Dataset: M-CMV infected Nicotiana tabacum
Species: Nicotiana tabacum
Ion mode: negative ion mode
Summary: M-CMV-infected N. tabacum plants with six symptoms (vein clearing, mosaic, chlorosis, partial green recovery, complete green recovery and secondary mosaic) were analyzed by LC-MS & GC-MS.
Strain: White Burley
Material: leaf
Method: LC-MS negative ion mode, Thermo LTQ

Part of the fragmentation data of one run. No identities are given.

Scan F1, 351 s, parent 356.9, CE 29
313.2	100
314.3	23
295.3	21
331.4	15
296.4	5
339.5	5
325.2	4
332.3	3
355.4	2

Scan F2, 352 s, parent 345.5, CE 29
313.3	100
331.3	30
314.3	23
332.4	8

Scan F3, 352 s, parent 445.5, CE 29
313.3	100
415.4	39
314.3	22
331.3	20
427.5	14
416.4	13
191.0	12
428.5	5
295.2	5
332.4	5

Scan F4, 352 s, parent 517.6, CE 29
427.5	100
385.4	67
428.5	31
386.4	18
487.4	4
517.4	4
341.4	3
488.3	2

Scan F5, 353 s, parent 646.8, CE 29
390.4	100
616.8	85
627.7	83
365.4	59
628.8	41
364.5	33
391.5	30
617.8	28
614.8	27
263.2	26
615.7	24
406.5	21
629.7	19
598.8	15
347.3	14
366.4	12
407.4	5
599.7	5

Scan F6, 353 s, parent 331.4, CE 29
313.4	100
331.3	28
314.3	23

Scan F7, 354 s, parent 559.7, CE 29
427.4	100
428.4	31

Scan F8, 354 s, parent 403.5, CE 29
387.4	100
313.3	79
388.4	30
314.3	17
331.4	17
148.8	11
332.4	4
385.4	2

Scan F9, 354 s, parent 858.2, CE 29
782.6	100
723.5	58
696.6	38
794.5	23
795.6	15
697.5	15
724.6	11
735.5	10
709.3	8
780.8	8
736.4	8
577.4	7
796.6	7
767.8	6
768.7	5
779.9	4
710.6	4
797.9	4

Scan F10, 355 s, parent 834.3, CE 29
700.7	100
742.9	91
701.8	46
743.8	37
699.7	24
741.8	17
702.8	12
744.9	12
711.5	6
671.6	4
712.5	4
770.6	4
672.7	3
816.8	2
685.6	2

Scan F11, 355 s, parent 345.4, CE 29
313.4	100
331.4	29
314.3	23
332.4	7

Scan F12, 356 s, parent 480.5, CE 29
409.4	100
424.3	78
410.3	23
425.4	20
408.6	14
437.4	4
421.4	3
422.8	3

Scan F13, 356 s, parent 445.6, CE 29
313.4	100
415.4	38
331.3	19
314.3	17
427.4	15
416.4	12
190.9	12
428.4	5
332.4	5
295.3	5

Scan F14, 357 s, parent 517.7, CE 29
427.5	100
385.3	65
428.5	33
386.4	21
517.5	6
487.5	4
341.4	4
501.5	4

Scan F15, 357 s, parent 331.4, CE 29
313.3	100
331.2	26
314.2	23

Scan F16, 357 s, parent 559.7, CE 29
427.4	100
428.5	32

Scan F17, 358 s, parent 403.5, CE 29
387.3	100
313.3	76
388.3	29
331.4	16
314.3	16
148.9	12
332.4	4
385.4	2

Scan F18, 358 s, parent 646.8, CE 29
390.4	100
616.7	81
627.7	73
365.5	57
628.6	46
364.5	39
617.9	37
614.6	36
391.4	29
615.8	26
263.2	25
366.5	17
406.3	17
629.7	15
347.4	15
598.8	14
599.7	7
237.2	7

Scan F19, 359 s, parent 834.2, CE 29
742.7	100
700.8	91
743.7	45
701.8	45
699.9	34
741.8	20
744.8	14
702.8	14
711.7	7
671.7	5
770.8	4
816.8	3
672.7	3
712.7	3

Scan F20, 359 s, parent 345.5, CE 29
313.2	100
331.3	29
314.2	24
332.3	8

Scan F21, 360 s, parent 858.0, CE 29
696.6	100
794.6	73
575.6	54
780.5	47
579.6	45
709.6	43
735.7	41
723.7	41
779.7	36
839.4	30
795.8	28
280.7	24
721.7	22
694.3	22
781.9	20
281.4	17
417.5	16
710.6	16

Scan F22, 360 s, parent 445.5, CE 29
313.4	100
415.3	42
314.4	20
331.3	19
427.4	14
416.4	13
191.0	12
428.5	5
295.3	5
332.4	5

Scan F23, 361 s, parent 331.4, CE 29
313.4	100
331.3	27
314.4	22

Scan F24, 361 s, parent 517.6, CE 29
427.4	100
385.3	63
428.4	32
386.4	19
517.6	7
487.5	4
341.5	4

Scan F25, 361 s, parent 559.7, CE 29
427.4	100
428.5	32

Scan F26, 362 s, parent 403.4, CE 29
387.3	100
313.3	79
388.3	31
331.2	18
314.3	16
148.9	11
332.3	5

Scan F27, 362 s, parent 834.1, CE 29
742.8	100
700.8	99
701.8	53
743.7	45
700.0	32
741.9	20
702.7	15
744.8	13
711.6	4
671.6	4
770.6	3
712.7	3
699.1	3

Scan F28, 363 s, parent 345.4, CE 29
313.4	100
331.3	29
314.4	21
332.3	8

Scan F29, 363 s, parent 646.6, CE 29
390.4	100
627.7	72
616.7	69
365.5	45
614.8	38
628.8	37
364.7	36
617.7	28
391.4	25
615.9	25
263.2	24
364.0	21
406.4	20
598.7	14
629.8	14
347.4	12
366.5	11
388.4	10

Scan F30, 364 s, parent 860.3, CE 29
782.7	100
783.6	77
724.5	67
723.6	60
697.6	36
698.7	33
725.6	28
784.7	27
727.9	14
769.7	11
699.5	8
767.5	7
768.4	6
728.8	6
726.7	6
770.5	5
697.0	4
712.8	4
